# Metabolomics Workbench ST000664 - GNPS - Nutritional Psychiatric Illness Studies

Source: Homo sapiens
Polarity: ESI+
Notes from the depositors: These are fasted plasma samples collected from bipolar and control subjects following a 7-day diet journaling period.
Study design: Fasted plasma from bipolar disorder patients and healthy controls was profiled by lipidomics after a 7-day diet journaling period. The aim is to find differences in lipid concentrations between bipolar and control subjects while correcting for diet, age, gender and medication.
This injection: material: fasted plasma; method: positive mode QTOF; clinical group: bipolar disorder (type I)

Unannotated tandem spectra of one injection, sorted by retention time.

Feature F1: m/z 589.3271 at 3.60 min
[59.0627, 160];[195.0395, 12];[201.0446, 39];[219.0562, 12];[323.2237, 18];[395.0760, 172];[427.0094, 26];[430.1997, 13];[485.0605, 6];[572.5112, 12];[589.3276, 999]

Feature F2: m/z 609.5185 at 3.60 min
[59.0613, 197];[164.9180, 25];[195.0350, 97];[250.8956, 21];[251.1247, 62];[279.2224, 33];[279.2330, 71];[303.0813, 46];[415.2094, 999];[415.2779, 89];[429.3658, 27];[471.3669, 99];[574.4817, 94];[609.5203, 753]

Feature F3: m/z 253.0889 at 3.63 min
[59.0629, 334];[114.9532, 21];[116.9681, 630];[134.9785, 59];[152.9889, 25];[195.0366, 999];[253.0925, 101]

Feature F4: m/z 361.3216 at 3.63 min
[85.1013, 37];[95.0897, 79];[109.1017, 63];[163.0801, 77];[164.0773, 52];[195.0401, 385];[240.9888, 94];[258.9979, 195];[343.3090, 999];[344.1045, 112];[361.3168, 307]

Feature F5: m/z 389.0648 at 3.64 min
[116.9679, 276];[134.9786, 36];[195.0359, 999];[371.0557, 179];[389.0654, 55]

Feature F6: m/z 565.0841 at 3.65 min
[195.0369, 249];[268.9567, 27];[311.0005, 30];[329.0052, 98];[353.0424, 29];[369.8689, 30];[371.0542, 999];[565.0890, 129]

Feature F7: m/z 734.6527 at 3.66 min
[267.2663, 122];[285.2784, 26];[341.3056, 719];[359.3171, 999];[376.3416, 501]

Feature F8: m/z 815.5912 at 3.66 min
[323.2276, 145];[341.2370, 40];[379.2580, 20];[397.2659, 83];[415.2842, 33];[457.2846, 853];[621.5046, 51];[663.5203, 73];[681.5304, 46];[755.5731, 282];[815.5934, 999]

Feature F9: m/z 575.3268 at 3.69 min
[217.0173, 999];[381.2990, 88];[457.2847, 23];[558.4600, 33];[575.3257, 293]

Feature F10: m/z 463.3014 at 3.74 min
[104.9922, 62];[329.2475, 52];[342.0116, 25];[381.2996, 999];[403.2828, 154];[463.2972, 205]

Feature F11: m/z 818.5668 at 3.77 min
[323.2256, 108];[341.2349, 35];[397.2617, 55];[415.2728, 16];[460.2573, 612];[478.2665, 30];[663.5283, 14];[681.5352, 25];[755.5668, 36];[756.5685, 15];[818.5654, 999]

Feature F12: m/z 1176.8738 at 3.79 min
[416.2723, 23];[460.2595, 168];[755.5735, 143];[756.5728, 189];[817.6131, 20];[818.5678, 999];[1176.8810, 75]

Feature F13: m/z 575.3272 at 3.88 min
[217.0180, 999];[381.2979, 105];[575.3260, 298]

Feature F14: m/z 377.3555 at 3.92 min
[57.0721, 28];[71.0872, 27];[95.0863, 23];[256.9645, 39];[267.2684, 40];[268.2720, 202];[286.2831, 49];[341.3062, 21];[342.3091, 999];[360.3196, 548]

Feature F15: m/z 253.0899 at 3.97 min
[59.0632, 447];[88.9376, 21];[116.9683, 605];[134.9789, 45];[152.9908, 28];[195.0375, 999];[253.0892, 87]

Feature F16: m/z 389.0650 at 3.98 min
[116.9682, 293];[134.9784, 40];[152.9899, 25];[195.0366, 999];[371.0554, 159];[389.0628, 51]

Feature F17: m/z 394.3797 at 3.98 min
[59.0622, 999];[133.0864, 20];[149.0210, 26];[195.1244, 99];[232.9830, 32];[293.0051, 40];[335.0434, 49];[377.3261, 134]

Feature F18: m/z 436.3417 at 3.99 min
[100.1149, 374];[149.0217, 999];[167.0323, 244];[242.2815, 392];[278.2184, 197];[279.1551, 460];[377.0593, 153];[391.2662, 140];[391.2912, 732];[418.3678, 338];[419.3209, 210];[419.3692, 467];[419.3866, 242];[436.3370, 896]

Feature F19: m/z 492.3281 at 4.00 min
[59.0623, 21];[100.1091, 41];[133.9805, 48];[251.0404, 113];[251.0543, 22];[274.0721, 23];[298.2042, 47];[307.1070, 642];[363.1728, 856];[411.0905, 56];[419.2337, 708];[457.3542, 88];[475.2956, 999]

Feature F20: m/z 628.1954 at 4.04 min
[207.0303, 48];[223.0643, 225];[266.9980, 157];[281.0509, 196];[297.0849, 79];[341.0184, 200];[355.0698, 966];[371.1013, 999];[389.1123, 36];[429.0925, 156];[445.1190, 258];[593.1533, 79];[611.1670, 56];[628.1945, 569]

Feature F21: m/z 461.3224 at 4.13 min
[59.0651, 34];[153.0533, 36];[195.0303, 31];[301.1397, 38];[323.2123, 13];[327.2197, 53];[329.2537, 40];[345.2219, 54];[347.3215, 46];[417.3363, 274];[461.3175, 999]

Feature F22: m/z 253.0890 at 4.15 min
[59.0627, 415];[88.9374, 30];[114.9531, 32];[116.9680, 692];[134.9788, 52];[152.9886, 22];[195.0362, 999];[253.0888, 104]

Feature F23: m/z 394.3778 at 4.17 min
[59.0625, 999];[89.0609, 101];[149.0241, 640];[150.0244, 372];[151.0291, 491];[152.0315, 265];[169.0371, 135];[195.1250, 512];[232.9850, 229];[293.0092, 210];[353.0537, 87];[377.2470, 90];[377.3194, 75];[377.3322, 194]

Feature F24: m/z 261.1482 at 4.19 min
[54.9885, 94];[59.0682, 24];[98.9771, 999];[99.9811, 124];[101.9521, 32];[140.0004, 225];[141.0046, 526];[160.0062, 80];[180.9739, 128];[201.0444, 359];[243.1443, 148]

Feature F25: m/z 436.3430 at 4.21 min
[57.0712, 22];[71.0880, 134];[113.0648, 21];[147.1177, 24];[149.0219, 604];[149.0464, 48];[261.1473, 127];[278.2020, 16];[279.1550, 33];[391.2815, 669];[419.2126, 20];[419.2616, 61];[419.3164, 140];[436.3479, 999]

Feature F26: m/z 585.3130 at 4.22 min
[116.9672, 75];[134.9772, 24];[195.0358, 999];[567.4195, 34];[585.3099, 111]

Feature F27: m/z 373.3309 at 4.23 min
[57.0782, 34];[116.9684, 97];[129.0520, 51];[195.0322, 94];[263.2338, 73];[263.2842, 73];[271.9442, 74];[281.2949, 151];[299.2835, 39];[311.2947, 802];[355.3262, 999];[356.3224, 127]

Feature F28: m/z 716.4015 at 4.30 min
[119.0849, 346];[133.0648, 72];[271.1373, 77];[291.2289, 64];[413.2109, 95];[431.2224, 97];[431.2482, 77];[539.2808, 108];[563.2837, 262];[565.2846, 140];[565.3032, 433];[699.3740, 954];[699.3930, 448];[716.4017, 999]

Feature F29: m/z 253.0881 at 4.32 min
[59.0628, 454];[88.9365, 20];[116.9680, 569];[134.9780, 60];[152.9887, 22];[195.0363, 999];[253.0904, 110]

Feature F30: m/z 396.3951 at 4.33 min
[55.0544, 21];[59.0631, 501];[71.0876, 43];[101.0637, 108];[113.1332, 26];[149.0238, 999];[249.0826, 62];[261.1485, 186];[361.2073, 42];[379.2138, 414];[379.2704, 43];[379.3287, 141];[396.3937, 377]

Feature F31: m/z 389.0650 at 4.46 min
[116.9679, 259];[134.9781, 34];[195.0362, 999];[371.0567, 207];[389.0660, 72]

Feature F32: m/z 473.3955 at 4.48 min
[59.0625, 999];[116.9675, 76];[134.9761, 24];[195.0340, 399];[237.0807, 186];[237.0882, 24];[239.0064, 54];[279.0876, 246];[295.2035, 72];[413.0366, 71];[413.2546, 85];[414.2766, 29];[473.3951, 938]

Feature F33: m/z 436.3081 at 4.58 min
[98.9783, 27];[149.0230, 31];[153.0563, 20];[154.0595, 27];[239.1277, 15];[250.1969, 18];[338.2370, 37];[362.2898, 22];[366.2801, 27];[374.2718, 95];[376.2867, 461];[394.3057, 101];[419.3713, 13];[436.3099, 999]

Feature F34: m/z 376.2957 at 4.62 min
[95.0846, 41];[123.1150, 55];[137.1279, 79];[182.1868, 30];[256.9661, 159];[267.2666, 92];[285.2802, 28];[315.9970, 34];[341.2634, 33];[341.3053, 704];[359.3138, 410];[359.3356, 54];[374.2761, 95];[376.2930, 999]

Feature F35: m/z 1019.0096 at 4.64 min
[343.2620, 28];[343.3474, 42];[344.3504, 999];[680.3833, 22];[681.6831, 709];[1019.0215, 138]

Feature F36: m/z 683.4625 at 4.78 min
[59.0628, 49];[453.1202, 56];[455.1315, 55];[509.1808, 39];[510.1934, 123];[511.1941, 221];[566.2424, 64];[567.2594, 140];[621.3160, 87];[622.3167, 342];[623.3182, 999];[624.3255, 40];[624.4406, 97];[683.4684, 216]

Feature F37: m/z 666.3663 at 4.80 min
[335.1749, 20];[433.1540, 26];[453.1232, 34];[509.1859, 117];[565.2480, 83];[621.3106, 952];[666.3683, 999]

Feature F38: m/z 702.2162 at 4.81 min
[184.0760, 32];[223.0646, 105];[267.0031, 96];[281.0527, 156];[297.0809, 60];[341.0195, 196];[355.0694, 495];[371.1012, 439];[429.0878, 301];[445.1227, 234];[643.2943, 999];[644.2985, 819];[667.1821, 90];[702.2120, 790]

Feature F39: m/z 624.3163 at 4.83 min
[223.0499, 26];[272.2125, 26];[279.1190, 21];[280.1165, 21];[281.1203, 21];[337.1768, 18];[455.1292, 39];[456.1298, 39];[510.1901, 28];[511.1936, 110];[512.1951, 155];[567.2572, 55];[568.2569, 154];[624.3199, 999]

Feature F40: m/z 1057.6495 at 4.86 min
[419.3248, 32];[509.1880, 48];[510.1833, 21];[565.2485, 69];[566.2510, 51];[621.3103, 709];[622.3113, 999];[638.3372, 318];[639.3384, 352];[643.2875, 22];[666.3691, 23];[720.4208, 30];[1057.6578, 240]

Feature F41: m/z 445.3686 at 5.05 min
[137.0604, 67];[151.0731, 50];[165.0952, 51];[179.1077, 49];[203.1075, 49];[341.0098, 45];[385.3427, 113];[399.3680, 87];[403.3664, 87];[417.3630, 130];[417.3834, 102];[427.3597, 85];[428.3793, 97];[445.3724, 999]

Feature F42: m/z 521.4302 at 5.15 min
[59.0627, 365];[116.9637, 10];[195.0377, 121];[427.3540, 19];[445.3575, 19];[503.4113, 41];[521.4268, 999]

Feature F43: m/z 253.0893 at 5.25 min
[59.0630, 376];[114.9534, 27];[116.9680, 651];[134.9786, 61];[152.9901, 26];[195.0369, 999];[253.0919, 83]

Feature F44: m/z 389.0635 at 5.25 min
[116.9672, 280];[134.9781, 35];[195.0364, 999];[371.0523, 231];[389.0653, 79]

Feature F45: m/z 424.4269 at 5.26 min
[59.0625, 529];[89.0583, 124];[116.9692, 123];[133.0876, 110];[149.0251, 114];[230.2413, 18];[232.9755, 55];[239.1527, 295];[279.1632, 60];[280.1569, 20];[389.3309, 71];[407.3289, 371];[424.4228, 999]

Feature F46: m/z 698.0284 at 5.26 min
[86.0990, 28];[146.9802, 32];[474.4847, 39];[514.4543, 768];[515.4609, 177];[638.4493, 999];[639.4552, 202];[698.0317, 57]

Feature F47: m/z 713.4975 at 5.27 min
[59.0666, 10];[184.0744, 91];[222.0229, 7];[444.2197, 109];[475.2736, 44];[475.2874, 11];[503.2953, 120];[514.4510, 6];[530.4253, 17];[654.4274, 214];[696.5015, 27];[711.1920, 20];[713.4950, 999]

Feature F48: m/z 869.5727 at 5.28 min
[184.0732, 249];[575.4929, 43];[675.5414, 999];[697.5134, 24];[749.4572, 31];[869.5753, 228]

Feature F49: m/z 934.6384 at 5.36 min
[415.1751, 63];[471.2382, 78];[527.3009, 132];[563.2278, 35];[581.2352, 98];[583.3657, 28];[619.2914, 40];[637.2999, 107];[675.3499, 74];[693.3647, 156];[731.4157, 107];[749.4256, 254];[805.4867, 79];[934.6410, 999]

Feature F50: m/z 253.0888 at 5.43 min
[59.0628, 429];[88.9370, 20];[114.9520, 25];[116.9684, 664];[134.9788, 65];[152.9884, 30];[195.0364, 999];[253.0891, 110]

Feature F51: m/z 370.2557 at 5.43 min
[82.0661, 20];[93.0726, 16];[118.9221, 36];[136.9303, 36];[162.9469, 208];[180.9496, 37];[184.0732, 17];[222.0226, 37];[240.0350, 54];[262.2529, 173];[353.2648, 16];[355.2571, 16];[361.2530, 335];[370.2584, 999]

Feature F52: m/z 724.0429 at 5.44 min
[146.9822, 31];[500.4820, 42];[538.7234, 20];[540.4762, 999];[541.4796, 194];[664.4660, 958];[665.4709, 215];[721.2242, 23];[724.0474, 43]

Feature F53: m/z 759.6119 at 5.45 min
[184.0737, 320];[701.5585, 999]

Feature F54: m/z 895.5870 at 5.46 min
[184.0727, 178];[701.5568, 999];[723.5472, 22];[895.5934, 195]

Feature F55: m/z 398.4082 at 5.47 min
[59.0626, 999];[150.0260, 55];[278.0221, 33];[340.3558, 46];[381.2877, 48];[398.4093, 506]

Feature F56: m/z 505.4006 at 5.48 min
[59.0622, 510];[59.0834, 11];[195.0342, 19];[403.3683, 223];[445.3745, 58];[505.4005, 999]

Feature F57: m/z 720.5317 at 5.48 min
[100.1115, 24];[119.0872, 21];[184.0745, 86];[500.4820, 106];[518.4929, 65];[654.4043, 36];[680.4303, 55];[690.9820, 50];[720.5389, 999]

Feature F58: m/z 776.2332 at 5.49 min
[266.9992, 53];[281.0529, 169];[297.0838, 65];[341.0166, 115];[355.0702, 415];[371.1023, 326];[389.1204, 57];[429.0876, 176];[445.1224, 215];[503.1109, 160];[519.1318, 74];[723.5422, 54];[741.1928, 244];[776.2313, 999]

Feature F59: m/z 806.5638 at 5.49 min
[125.0010, 13];[154.1381, 16];[184.0733, 185];[550.3367, 13];[621.4378, 18];[650.4407, 18];[661.4695, 287];[665.4605, 18];[723.5369, 30];[724.5496, 65];[748.5690, 17];[760.5499, 33];[771.4421, 16];[806.5594, 999]

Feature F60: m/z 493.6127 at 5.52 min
[59.0643, 402];[165.0920, 288];[166.0891, 96];[364.1826, 999];[420.2349, 767];[430.3652, 621];[430.3818, 543];[476.2956, 653];[476.3206, 816]

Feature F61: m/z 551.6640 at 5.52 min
[59.0622, 235];[89.0620, 10];[431.2452, 37];[469.3282, 46];[469.3615, 418];[551.6643, 999]

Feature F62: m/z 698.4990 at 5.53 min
[119.0856, 113];[129.0559, 10];[385.2756, 9];[385.2989, 20];[515.4579, 9];[515.4718, 18];[519.3611, 18];[519.3941, 9];[533.3513, 10];[638.4461, 29];[639.4553, 26];[653.4392, 240];[681.4304, 10];[698.5002, 999]

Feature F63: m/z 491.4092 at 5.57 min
[59.0622, 216];[60.0665, 14];[100.1137, 27];[101.1155, 27];[133.0645, 10];[165.0974, 74];[166.0910, 11];[168.0740, 35];[195.0392, 50];[323.1046, 32];[430.3770, 55];[435.2408, 37];[473.3394, 135];[491.4023, 999]

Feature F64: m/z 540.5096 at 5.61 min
[59.0631, 230];[89.0626, 23];[133.0860, 195];[195.0345, 67];[327.2025, 665];[523.4194, 74];[540.5020, 999]

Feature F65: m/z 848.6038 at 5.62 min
[184.0744, 59];[250.2508, 125];[488.4791, 136];[506.4540, 33];[506.4947, 537];[524.5074, 85];[665.4869, 38];[750.5873, 40];[763.4793, 41];[787.5338, 97];[788.5248, 286];[830.5801, 248];[830.6167, 264];[848.5972, 999]

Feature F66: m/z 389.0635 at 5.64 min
[116.9677, 291];[134.9787, 47];[152.9889, 22];[195.0362, 999];[371.0571, 193];[389.0670, 61]

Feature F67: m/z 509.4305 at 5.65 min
[59.0631, 781];[71.0895, 66];[151.0695, 96];[191.1105, 54];[195.0341, 82];[315.1649, 626];[449.0165, 332];[451.3788, 999];[492.2923, 174];[509.4297, 575]

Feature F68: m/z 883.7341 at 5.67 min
[184.0729, 210];[437.3573, 147];[469.3285, 69];[469.3641, 370];[689.5589, 999]

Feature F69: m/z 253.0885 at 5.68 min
[59.0635, 473];[88.9371, 23];[114.9534, 25];[116.9686, 658];[134.9798, 67];[152.9892, 26];[195.0375, 999]

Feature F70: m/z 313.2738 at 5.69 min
[57.0745, 52];[71.0859, 23];[85.1013, 27];[91.0550, 487];[123.1178, 22];[149.0231, 541];[194.1305, 22];[205.0897, 171];[239.2321, 47];[257.2464, 32];[294.9246, 20];[296.1906, 27];[296.2230, 44];[313.2720, 999]

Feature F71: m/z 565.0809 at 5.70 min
[116.9691, 26];[195.0366, 264];[310.9964, 43];[329.0074, 173];[371.0547, 999];[565.0861, 79]

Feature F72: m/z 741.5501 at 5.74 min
[184.0730, 102];[371.0522, 14];[552.5104, 81];[558.4711, 49];[558.4932, 85];[569.4619, 83];[681.5991, 10];[682.4776, 255];[693.4323, 40];[693.4634, 41];[723.5790, 10];[730.5361, 417];[738.2767, 10];[741.5481, 999]

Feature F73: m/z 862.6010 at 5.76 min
[184.0727, 108];[777.5268, 43];[804.5535, 999];[862.6052, 163]

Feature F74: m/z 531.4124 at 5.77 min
[59.0639, 156];[71.0887, 36];[105.0020, 108];[123.0087, 94];[195.0291, 177];[469.3748, 122];[471.3675, 123];[531.4085, 999]

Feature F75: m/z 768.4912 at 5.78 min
[162.9555, 76];[184.0738, 999];[185.0802, 40];[579.5258, 99];[621.4739, 56];[709.4264, 982];[733.5027, 40];[751.4752, 61]

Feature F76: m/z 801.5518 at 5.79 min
[124.9993, 31];[184.0737, 336];[185.0747, 35];[203.1440, 26];[219.1745, 999];[730.5342, 74];[742.4874, 50];[743.5214, 57];[743.5443, 168];[776.5352, 38];[780.5435, 85];[781.5767, 26];[784.5108, 71];[784.5416, 51]

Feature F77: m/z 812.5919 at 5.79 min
[184.0728, 149];[627.5344, 39];[752.5234, 40];[754.5388, 999];[812.5938, 369]

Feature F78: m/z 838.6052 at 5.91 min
[184.0736, 124];[780.5531, 999];[838.6031, 172]

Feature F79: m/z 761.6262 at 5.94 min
[184.0732, 292];[703.5742, 999];[761.6276, 142]

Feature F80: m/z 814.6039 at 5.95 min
[184.0735, 129];[756.5538, 999];[814.6053, 171]

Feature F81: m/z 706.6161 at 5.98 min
[125.0006, 22];[184.0744, 999];[185.0774, 435];[186.0786, 363];[187.0820, 48];[688.5735, 53];[704.3192, 22]

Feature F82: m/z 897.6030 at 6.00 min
[184.0739, 184];[703.5753, 999];[897.6031, 176]

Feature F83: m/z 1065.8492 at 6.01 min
[184.0737, 149];[542.4888, 50];[666.4800, 140];[685.5490, 22];[703.5726, 999];[725.5592, 695];[726.5516, 37];[1065.8467, 339]

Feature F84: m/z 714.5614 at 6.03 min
[184.0742, 209];[542.4911, 129];[573.4863, 999];[666.4839, 211];[703.5750, 525];[704.5812, 22]

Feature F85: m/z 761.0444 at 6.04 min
[184.0735, 481];[185.0778, 40];[186.0763, 30];[524.3261, 22];[682.4550, 20];[703.5748, 999];[746.5737, 22];[756.5357, 48];[761.0395, 438]

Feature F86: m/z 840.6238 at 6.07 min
[184.0741, 120];[782.5677, 999];[840.6208, 157]

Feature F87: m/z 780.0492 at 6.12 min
[125.0001, 25];[184.0734, 999];[595.4684, 22];[596.4708, 112];[720.4639, 122];[778.0566, 22];[780.0403, 45]

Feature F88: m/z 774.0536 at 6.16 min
[184.0729, 166];[185.0767, 35];[523.4741, 20];[526.3234, 57];[545.4419, 56];[719.4327, 24];[728.5352, 64];[738.5730, 24];[743.4695, 33];[744.5759, 62];[745.5721, 16];[766.5096, 25];[766.5506, 33];[774.0490, 999]

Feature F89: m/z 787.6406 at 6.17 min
[184.0730, 380];[185.0766, 27];[727.5728, 68];[729.5898, 999]

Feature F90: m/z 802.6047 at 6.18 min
[184.0724, 165];[619.4691, 173];[743.4635, 140];[744.5519, 999]

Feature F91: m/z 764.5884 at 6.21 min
[184.0732, 720];[337.2727, 25];[339.2936, 28];[579.5297, 538];[623.5027, 867];[705.5878, 24];[706.5372, 999]
